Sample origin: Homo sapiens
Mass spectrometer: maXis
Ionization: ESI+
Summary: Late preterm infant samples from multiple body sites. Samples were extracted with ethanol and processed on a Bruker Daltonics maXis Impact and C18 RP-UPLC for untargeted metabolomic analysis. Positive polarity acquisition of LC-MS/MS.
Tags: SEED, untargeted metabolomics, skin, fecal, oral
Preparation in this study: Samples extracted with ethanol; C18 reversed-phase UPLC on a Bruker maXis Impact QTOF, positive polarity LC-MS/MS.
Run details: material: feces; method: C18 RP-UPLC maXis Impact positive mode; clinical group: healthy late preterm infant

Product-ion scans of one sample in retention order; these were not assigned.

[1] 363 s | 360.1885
Peak m/z | INTENSITY (%)
:--- | :---
105.036 | 44
106.039 | 4
149.063 | 100
150.066 | 13
163.079 | 10

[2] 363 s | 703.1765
Peak m/z | INTENSITY (%)
:--- | :---
149.064 | 5
267.059 | 4
285.071 | 6
389.055 | 18
391.052 | 5
407.066 | 100
408.069 | 20
409.063 | 32
410.066 | 5

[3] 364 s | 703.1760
Peak m/z | INTENSITY (%)
:--- | :---
149.064 | 5
285.070 | 4
389.055 | 16
391.053 | 4
407.066 | 100
408.069 | 20
409.063 | 32
410.068 | 5

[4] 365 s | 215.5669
Peak m/z | INTENSITY (%)
:--- | :---
77.041 | 6
95.051 | 22
105.036 | 100
160.995 | 25
179.004 | 48
180.012 | 8
184.012 | 6
197.017 | 91
198.020 | 6

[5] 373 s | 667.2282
Peak m/z | INTENSITY (%)
:--- | :---
233.086 | 4
337.111 | 100
338.114 | 18
339.115 | 4
353.101 | 6
373.233 | 17

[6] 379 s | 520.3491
Peak m/z | INTENSITY (%)
:--- | :---
86.101 | 5
104.110 | 33
125.003 | 4
184.077 | 100
185.080 | 7
215.024 | 4
258.114 | 6
502.343 | 6
520.349 | 19

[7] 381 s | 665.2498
Peak m/z | INTENSITY (%)
:--- | :---
337.112 | 60
338.115 | 14
351.077 | 4
351.128 | 100
352.133 | 14

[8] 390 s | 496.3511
Peak m/z | INTENSITY (%)
:--- | :---
86.098 | 5
104.109 | 23
125.003 | 6
184.077 | 100
185.080 | 6
313.281 | 5
496.350 | 19

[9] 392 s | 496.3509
Peak m/z | INTENSITY (%)
:--- | :---
86.099 | 5
104.109 | 24
125.003 | 7
184.077 | 100
185.081 | 8
313.281 | 5
496.351 | 16

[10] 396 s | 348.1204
Peak m/z | INTENSITY (%)
:--- | :---
95.053 | 8
105.037 | 100
106.039 | 15
149.063 | 44
160.994 | 8
163.078 | 12
165.085 | 4
179.005 | 10
197.016 | 28
215.027 | 42
216.030 | 5
267.060 | 7
319.053 | 5

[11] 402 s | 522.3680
Peak m/z | INTENSITY (%)
:--- | :---
104.110 | 20
125.006 | 4
184.078 | 100
185.082 | 4
258.116 | 6
339.298 | 7
504.357 | 6
522.368 | 20

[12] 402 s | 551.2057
Peak m/z | INTENSITY (%)
:--- | :---
105.036 | 9
149.064 | 100
150.065 | 10
193.090 | 8
337.113 | 5
338.113 | 6

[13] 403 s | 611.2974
Peak m/z | INTENSITY (%)
:--- | :---
149.065 | 11
297.174 | 98
298.176 | 16
337.112 | 100
338.116 | 19
365.150 | 8
399.084 | 8
407.068 | 7
409.063 | 6
435.102 | 5
608.384 | 6

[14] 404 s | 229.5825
Peak m/z | INTENSITY (%)
:--- | :---
77.040 | 7
95.052 | 11
105.037 | 80
117.005 | 5
131.003 | 5
160.994 | 11
165.998 | 4
179.007 | 38
197.017 | 78
202.022 | 5
215.028 | 100
216.032 | 7

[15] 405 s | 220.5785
Peak m/z | INTENSITY (%)
:--- | :---
77.041 | 8
95.052 | 20
105.037 | 94
106.043 | 5
150.987 | 17
160.995 | 17
168.999 | 15
179.006 | 34
180.010 | 5
197.017 | 65
198.019 | 6
215.028 | 100
216.031 | 7

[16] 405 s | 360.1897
Peak m/z | INTENSITY (%)
:--- | :---
105.036 | 94
106.040 | 7
163.080 | 100
164.083 | 8
179.006 | 5
197.017 | 9
215.028 | 12

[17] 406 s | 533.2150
Peak m/z | INTENSITY (%)
:--- | :---
105.036 | 98
106.040 | 10
163.080 | 100
164.083 | 14
179.006 | 6
197.017 | 8
209.069 | 4
215.028 | 17
295.094 | 4
301.117 | 29
341.079 | 5
359.089 | 5
362.138 | 76
363.140 | 11
381.111 | 13
399.121 | 52
400.127 | 14
503.150 | 80
504.154 | 26
505.156 | 6
521.160 | 31
522.165 | 9

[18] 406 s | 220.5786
Peak m/z | INTENSITY (%)
:--- | :---
77.042 | 13
95.052 | 24
105.037 | 92
106.040 | 14
148.992 | 4
150.988 | 23
160.995 | 16
168.997 | 13
179.007 | 52
197.017 | 64
198.017 | 5
209.032 | 4
215.028 | 100
216.031 | 8

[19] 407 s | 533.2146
Peak m/z | INTENSITY (%)
:--- | :---
105.036 | 87
106.039 | 5
149.064 | 6
163.079 | 100
164.082 | 12
179.005 | 4
197.017 | 9
215.028 | 14
240.102 | 4
301.117 | 32
313.102 | 4
319.057 | 7
359.088 | 5
362.137 | 73
363.142 | 12
381.109 | 11
399.121 | 50
400.125 | 11
503.150 | 67
504.153 | 28
521.160 | 21
522.159 | 8

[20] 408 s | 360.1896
Peak m/z | INTENSITY (%)
:--- | :---
105.036 | 97
106.040 | 8
163.079 | 100
164.083 | 9
179.007 | 4
197.017 | 7
215.028 | 12

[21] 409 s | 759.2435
Peak m/z | INTENSITY (%)
:--- | :---
163.079 | 9
313.060 | 5
319.055 | 5
381.112 | 9
399.121 | 41
400.124 | 11
417.088 | 21
419.084 | 6
419.195 | 8
421.244 | 10
435.098 | 100
436.101 | 20
437.096 | 26
438.098 | 5

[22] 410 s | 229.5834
Peak m/z | INTENSITY (%)
:--- | :---
95.049 | 5
105.037 | 77
106.043 | 6
117.002 | 4
160.996 | 14
179.006 | 41
180.010 | 4
197.016 | 67
198.020 | 7
215.028 | 100
216.030 | 8

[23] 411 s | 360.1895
Peak m/z | INTENSITY (%)
:--- | :---
105.036 | 100
106.040 | 6
163.080 | 100
164.083 | 11
215.026 | 4

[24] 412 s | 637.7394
Peak m/z | INTENSITY (%)
:--- | :---
85.103 | 16
89.063 | 86
102.070 | 33
121.067 | 19
124.085 | 33
133.088 | 100
144.082 | 50
147.084 | 22
165.094 | 30
166.094 | 42
177.117 | 68
188.109 | 16
210.122 | 20
221.145 | 22
232.131 | 18
247.211 | 62
291.240 | 24
337.110 | 31
363.187 | 32
365.144 | 41
366.147 | 22
407.213 | 64
408.220 | 17
451.236 | 52
452.259 | 16
495.268 | 28
539.293 | 15
635.341 | 15

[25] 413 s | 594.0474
Peak m/z | INTENSITY (%)
:--- | :---
87.047 | 18
89.062 | 65
102.071 | 19
121.068 | 46
124.084 | 20
133.090 | 100
144.080 | 57
147.083 | 21
166.095 | 37
175.101 | 25
177.116 | 73
188.108 | 21
221.144 | 21
247.213 | 59
291.235 | 20
407.066 | 18
407.212 | 56
451.242 | 60
452.245 | 20
495.269 | 32

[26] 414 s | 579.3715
Peak m/z | INTENSITY (%)
:--- | :---
85.103 | 14
89.062 | 100
102.070 | 27
121.068 | 42
133.089 | 74
134.094 | 14
144.081 | 21
147.086 | 20
166.093 | 19
177.117 | 55
247.209 | 44
248.217 | 12
287.156 | 12
291.240 | 33
337.115 | 15
363.185 | 24
365.143 | 25
366.147 | 27
407.216 | 40
451.245 | 40
452.243 | 20
495.270 | 28
496.271 | 16

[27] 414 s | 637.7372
Peak m/z | INTENSITY (%)
:--- | :---
89.062 | 87
121.070 | 26
133.090 | 100
144.081 | 45
165.093 | 20
166.097 | 13
168.111 | 17
177.118 | 59
188.107 | 23
221.139 | 16
242.293 | 13
247.213 | 54
248.214 | 15
251.087 | 23
291.243 | 19
311.716 | 14
365.144 | 21
399.118 | 14
407.214 | 43
451.239 | 52
452.242 | 14
495.263 | 41
600.686 | 16

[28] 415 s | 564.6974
Peak m/z | INTENSITY (%)
:--- | :---
89.062 | 85
121.067 | 47
133.089 | 100
144.080 | 48
147.083 | 25
165.095 | 23
166.093 | 26
177.118 | 59
188.108 | 15
221.144 | 16
247.211 | 65
291.240 | 21
363.183 | 19
407.214 | 51
451.240 | 53
452.246 | 18
495.265 | 34

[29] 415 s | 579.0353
Peak m/z | INTENSITY (%)
:--- | :---
85.103 | 23
89.062 | 89
121.068 | 75
124.084 | 22
133.090 | 95
135.085 | 19
144.081 | 47
147.084 | 20
165.096 | 30
166.096 | 28
177.117 | 100
199.099 | 17
221.145 | 19
247.212 | 58
251.082 | 18
277.105 | 19
291.238 | 38
337.116 | 25
363.191 | 27
365.146 | 24
366.153 | 35
407.212 | 54
408.217 | 20
451.242 | 44
495.270 | 40
539.300 | 18
569.328 | 21

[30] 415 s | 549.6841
Peak m/z | INTENSITY (%)
:--- | :---
89.062 | 81
102.068 | 15
117.094 | 15
121.068 | 49
133.089 | 100
144.080 | 28
147.084 | 26
165.096 | 27
166.094 | 18
177.116 | 43
207.058 | 15
210.126 | 14
233.083 | 20
247.213 | 66
251.088 | 16
262.131 | 13
277.099 | 16
291.239 | 37
337.112 | 97
338.116 | 17
363.188 | 17
407.212 | 34
451.243 | 49
475.222 | 18
495.268 | 29

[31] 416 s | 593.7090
Peak m/z | INTENSITY (%)
:--- | :---
73.032 | 14
85.102 | 17
89.062 | 71
102.071 | 15
121.067 | 29
124.084 | 22
133.088 | 100
144.079 | 18
146.098 | 18
147.084 | 15
165.094 | 14
166.095 | 32
177.116 | 48
221.144 | 16
247.211 | 74
251.089 | 24
291.243 | 29
337.111 | 13
363.188 | 21
407.067 | 18
407.218 | 50
451.244 | 23
481.270 | 14
495.271 | 18
551.337 | 17

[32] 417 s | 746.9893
Peak m/z | INTENSITY (%)
:--- | :---
87.047 | 8
89.062 | 45
102.071 | 11
121.068 | 18
131.074 | 11
133.089 | 100
134.093 | 9
144.080 | 28
147.084 | 12
155.103 | 9
165.095 | 14
166.094 | 28
175.102 | 8
177.117 | 56
188.108 | 14
191.112 | 7
210.124 | 10
221.144 | 16
232.143 | 7
247.211 | 55
248.217 | 10
254.150 | 8
291.239 | 45
292.244 | 10
363.189 | 11
407.213 | 17
451.241 | 18
495.271 | 15

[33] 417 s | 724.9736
Peak m/z | INTENSITY (%)
:--- | :---
85.104 | 13
87.046 | 15
89.063 | 58
121.069 | 18
124.084 | 17
131.074 | 10
133.089 | 100
134.094 | 9
144.081 | 33
147.085 | 18
165.094 | 20
166.095 | 33
175.100 | 10
177.117 | 73
188.106 | 16
210.124 | 14
221.144 | 16
247.212 | 67
248.214 | 15
273.227 | 9
291.240 | 59
292.243 | 13
363.186 | 10
365.144 | 9
407.212 | 24
451.243 | 30
495.268 | 19
539.295 | 9

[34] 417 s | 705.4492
Peak m/z | INTENSITY (%)
:--- | :---
87.047 | 1
89.063 | 6
102.071 | 2
121.068 | 4
124.084 | 2
133.089 | 11
144.080 | 4
147.084 | 2
165.094 | 2
166.095 | 4
177.117 | 6
188.107 | 2
221.145 | 2
247.212 | 8
248.217 | 1
291.238 | 5
292.241 | 1
363.189 | 1
365.145 | 24
366.147 | 4
407.068 | 3
407.213 | 3
451.241 | 3
495.267 | 2
702.433 | 8
702.939 | 5
703.441 | 3
705.441 | 100

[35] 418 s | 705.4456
Peak m/z | INTENSITY (%)
:--- | :---
85.104 | 1
87.047 | 1
89.062 | 6
102.071 | 1
121.068 | 3
124.084 | 1
133.089 | 13
144.081 | 4
147.085 | 2
165.097 | 2
166.095 | 3
177.116 | 5
188.108 | 2
210.122 | 2
221.143 | 1
247.212 | 7
291.239 | 4
365.146 | 21
366.148 | 5
407.066 | 2
407.214 | 4
451.241 | 4
495.267 | 2
702.430 | 9
702.936 | 5
703.439 | 3
703.940 | 1
705.441 | 100

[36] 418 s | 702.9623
Peak m/z | INTENSITY (%)
:--- | :---
71.087 | 9
87.047 | 11
89.063 | 48
102.071 | 14
121.068 | 23
131.075 | 9
133.089 | 100
144.081 | 34
147.085 | 18
149.102 | 11
165.096 | 15
166.095 | 15
177.117 | 51
188.109 | 17
209.122 | 9
210.123 | 10
221.144 | 21
232.139 | 10
247.213 | 64
248.215 | 11
273.230 | 8
291.240 | 52
292.245 | 13
365.145 | 72
407.067 | 22
407.214 | 19
451.245 | 23
495.267 | 23

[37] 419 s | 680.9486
Peak m/z | INTENSITY (%)
:--- | :---
89.063 | 11
121.068 | 7
133.089 | 16
144.082 | 7
166.095 | 6
177.117 | 11
247.212 | 12
291.240 | 10
337.113 | 47
338.117 | 8
365.146 | 100
366.149 | 20
407.215 | 6
451.241 | 6
495.268 | 4

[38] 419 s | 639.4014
Peak m/z | INTENSITY (%)
:--- | :---
71.088 | 1
85.103 | 1
89.062 | 5
102.069 | 1
121.069 | 4
124.085 | 1
133.089 | 9
144.080 | 2
147.084 | 2
155.103 | 1
165.096 | 2
166.095 | 2
177.117 | 3
188.108 | 1
221.144 | 2
247.211 | 6
248.215 | 1
291.239 | 4
292.242 | 1
365.147 | 1
407.212 | 3
451.239 | 4
495.263 | 2
539.298 | 1
636.389 | 9
636.893 | 6
637.391 | 4
639.399 | 100

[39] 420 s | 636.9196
Peak m/z | INTENSITY (%)
:--- | :---
71.088 | 8
85.103 | 9
89.063 | 56
102.071 | 11
121.068 | 37
124.083 | 16
133.089 | 100
144.080 | 32
147.083 | 16
149.100 | 9
165.094 | 14
166.095 | 24
177.116 | 46
188.107 | 11
221.143 | 18
247.211 | 67
248.217 | 14
291.238 | 43
292.238 | 9
363.186 | 14
407.213 | 31
451.241 | 32
495.266 | 18
539.293 | 11

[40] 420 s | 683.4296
Peak m/z | INTENSITY (%)
:--- | :---
85.104 | 1
89.062 | 5
121.068 | 3
133.089 | 10
144.081 | 4
147.084 | 2
149.101 | 1
166.095 | 5
177.117 | 7
188.107 | 2
221.144 | 1
247.213 | 6
291.238 | 4
337.111 | 9
338.116 | 8
339.118 | 2
363.186 | 1
365.143 | 15
366.148 | 22
367.152 | 2
407.215 | 2
451.246 | 3
452.244 | 1
495.265 | 2
680.415 | 9
680.918 | 6
681.424 | 3
683.426 | 100

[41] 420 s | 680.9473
Peak m/z | INTENSITY (%)
:--- | :---
89.061 | 4
133.089 | 8
177.116 | 5
247.211 | 4
291.239 | 5
337.113 | 45
338.114 | 8
365.144 | 100
366.147 | 21
367.151 | 4

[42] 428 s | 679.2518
Peak m/z | INTENSITY (%)
:--- | :---
133.086 | 4
337.104 | 54
338.108 | 12
363.251 | 5
365.136 | 100
366.141 | 26

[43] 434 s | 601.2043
Peak m/z | INTENSITY (%)
:--- | :---
89.060 | 3
133.086 | 3
155.010 | 1
233.039 | 1
233.079 | 22
234.081 | 3
261.111 | 2
341.303 | 4
365.138 | 3
381.093 | 28
382.099 | 6
407.059 | 5
479.168 | 14
480.170 | 3
481.176 | 1
601.204 | 100

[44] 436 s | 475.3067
Peak m/z | INTENSITY (%)
:--- | :---
149.061 | 5
215.022 | 4
433.195 | 5
472.297 | 19
472.803 | 10
473.346 | 100
475.306 | 32

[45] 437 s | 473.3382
Peak m/z | INTENSITY (%)
:--- | :---
89.060 | 5
133.086 | 10
215.020 | 5
473.345 | 100

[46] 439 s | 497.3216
Peak m/z | INTENSITY (%)
:--- | :---
133.085 | 7
177.111 | 7
215.019 | 5
339.288 | 7
415.180 | 12
494.309 | 28
494.817 | 23
497.322 | 100

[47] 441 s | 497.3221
Peak m/z | INTENSITY (%)
:--- | :---
89.059 | 6
133.086 | 12
144.077 | 5
433.200 | 3
494.310 | 22
494.815 | 11
495.812 | 3
497.320 | 100

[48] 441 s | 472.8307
Peak m/z | INTENSITY (%)
:--- | :---
89.061 | 81
133.086 | 100
144.075 | 58
149.063 | 92
251.088 | 56
261.111 | 55

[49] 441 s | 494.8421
Peak m/z | INTENSITY (%)
:--- | :---
89.059 | 39
133.087 | 100
144.077 | 44
149.058 | 27
177.112 | 43
233.071 | 27
267.061 | 28
285.068 | 29
333.188 | 28

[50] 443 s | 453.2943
Peak m/z | INTENSITY (%)
:--- | :---
89.061 | 8
133.084 | 8
149.058 | 8
179.003 | 7
197.011 | 6
207.056 | 6
285.062 | 6
428.271 | 10
450.284 | 41
450.782 | 22
451.287 | 6
453.293 | 100

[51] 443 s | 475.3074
Peak m/z | INTENSITY (%)
:--- | :---
89.060 | 9
133.086 | 15
179.002 | 6
419.222 | 5
472.301 | 41
472.801 | 19
473.346 | 57
475.308 | 100
